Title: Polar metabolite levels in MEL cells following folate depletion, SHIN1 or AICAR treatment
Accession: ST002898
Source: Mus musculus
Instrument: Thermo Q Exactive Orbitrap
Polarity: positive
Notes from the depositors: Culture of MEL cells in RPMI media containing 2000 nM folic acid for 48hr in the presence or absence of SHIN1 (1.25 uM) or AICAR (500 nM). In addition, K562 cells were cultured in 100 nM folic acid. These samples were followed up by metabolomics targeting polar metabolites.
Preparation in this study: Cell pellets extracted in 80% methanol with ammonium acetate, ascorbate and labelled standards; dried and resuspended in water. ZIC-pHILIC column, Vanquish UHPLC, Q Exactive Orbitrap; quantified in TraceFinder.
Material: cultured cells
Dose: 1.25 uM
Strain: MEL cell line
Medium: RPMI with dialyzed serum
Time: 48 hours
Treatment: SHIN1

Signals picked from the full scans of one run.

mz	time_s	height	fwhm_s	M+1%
214.635	429	1.9e5	12	-
168.069	431	1.3e6	30	-
181.029	431	1.2e6	27	-
140.002	431	8.4e5	28	-
129.139	431	5.5e5	26	-
124.025	431	5.1e5	28	-
335.107	431	4.7e5	17	13
219.098	431	3.9e5	14	-
142.035	431	3.7e5	35	-
194.118	431	3.3e5	169	-
203.223	431	2.3e5	20	-
215.223	431	1.9e5	32	-
158.013	431	1.9e5	29	-
239.106	433	1.3e6	11	-
248.113	433	6.0e5	21	-
291.071	433	5.1e5	13	9
250.051	433	4.1e5	15	-
261.088	433	1.9e5	8	-
309.049	434	1.8e5	6	-
205.119	436	1.3e6	9	-
310.113	436	9.1e5	10	14
293.075	436	8.0e5	9	-
268.103	436	5.8e5	30	-
242.114	436	4.3e5	9	-
233.077	436	4.0e5	11	-
183.029	436	3.6e5	14	-
327.167	436	3.4e5	7	-
134.045	436	3.4e5	14	-
284.075	436	3.3e5	9	-
371.193	436	2.9e5	8	26
354.169	436	2.7e5	11	-
213.087	436	2.6e5	21	-
347.038	436	2.0e5	7	-
262.056	436	1.9e5	9	-
275.124	436	1.9e5	11	-
261.145	437	8.5e5	7	-
374.106	437	4.4e5	7	-
316.103	437	4.2e5	9	-
334.114	437	4.2e5	8	-
305.098	437	4.0e5	8	8
277.103	437	3.8e5	8	-
359.059	437	3.2e5	7	-
298.113	437	3.0e5	7	-
291.082	437	2.9e5	10	-
321.129	437	2.5e5	8	-
367.198	437	2.4e5	9	-
363.104	437	2.1e5	7	-
301.103	437	2.1e5	8	-
357.177	437	2.0e5	8	-
187.108	438	1.7e6	11	-
201.087	438	1.5e6	11	-
193.083	438	1.3e6	9	-
424.145	438	9.2e5	7	21
234.061	438	9.0e5	9	-
158.045	438	8.8e5	11	-
171.040	438	8.7e5	11	-
139.050	438	8.0e5	11	-
123.097	438	7.0e5	14	-
228.098	438	6.7e5	7	-
252.072	438	6.1e5	7	-
333.093	438	5.9e5	9	6
287.088	438	5.8e5	9	-
266.087	438	5.7e5	9	-
296.098	438	5.7e5	6	-
467.188	438	5.7e5	7	-
164.056	438	5.4e5	11	-
208.082	438	5.3e5	14	-
202.035	438	5.2e5	9	-
377.156	438	5.1e5	7	-
367.135	438	4.5e5	6	-
346.077	438	4.4e5	9	-
308.098	438	4.4e5	9	-
215.067	438	4.4e5	14	-
245.077	438	4.3e5	9	-
362.072	438	4.1e5	5	-
221.077	438	4.0e5	11	-
324.093	438	4.0e5	10	-
220.045	438	3.9e5	9	-
353.119	438	3.6e5	9	-
274.054	438	3.6e5	6	-
214.071	438	3.4e5	14	-
288.071	438	3.3e5	11	-
424.109	438	3.2e5	9	-
259.093	438	3.1e5	14	-
191.067	438	3.1e5	14	-
304.150	438	3.1e5	8	-
199.072	438	3.1e5	9	-
288.119	438	3.0e5	29	-
248.077	438	3.0e5	9	-
243.098	438	3.0e5	18	-
142.050	438	2.9e5	9	-
324.129	438	2.9e5	8	-
364.088	438	2.9e5	9	-
257.077	438	2.8e5	14	-
282.082	438	2.7e5	6	-
315.082	438	2.7e5	10	-
259.056	438	2.7e5	7	-
392.083	438	2.6e5	6	-
276.072	438	2.6e5	10	-
304.066	438	2.6e5	10	-
